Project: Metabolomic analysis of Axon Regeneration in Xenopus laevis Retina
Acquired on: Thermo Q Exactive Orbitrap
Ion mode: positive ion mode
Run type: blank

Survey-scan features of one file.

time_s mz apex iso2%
810 153.1385 3.8e4 -
810 155.1177 3.7e4 -
810 339.1292 3.1e4 -
810 449.2867 3.1e4 -
810 141.1385 3.0e4 -
810 321.1305 3.0e4 -
810 318.2787 2.9e4 -
810 291.2160 2.8e4 -
810 270.2787 2.6e4 -
810 158.9639 2.5e4 -
810 312.2891 2.5e4 -
810 293.0448 2.4e4 -
810 318.2918 2.4e4 -
810 116.1072 2.3e4 -
810 355.1514 2.2e4 -
810 151.0351 2.1e4 -
814 195.1225 2.7e4 -
814 309.2265 2.4e4 -
815 102.1280 3.1e5 -
815 298.3100 2.9e5 -
815 332.3306 2.9e5 -
815 301.0748 2.8e5 -
815 337.1458 2.7e5 -
815 127.1230 2.4e5 -
815 217.1044 2.3e5 -
815 304.2994 2.2e5 -
815 102.0917 2.2e5 -
815 305.1566 2.1e5 -
815 256.2995 2.1e5 -
815 282.3151 2.0e5 6
815 261.1305 1.9e5 -
815 557.1787 1.8e5 10
815 86.0970 1.7e5 -
815 251.1849 1.7e5 -
815 371.0917 1.7e5 9
815 308.2426 1.7e5 -
815 300.3256 1.7e5 -
815 125.1074 1.6e5 -
815 387.0865 1.6e5 11
815 88.1126 1.5e5 -
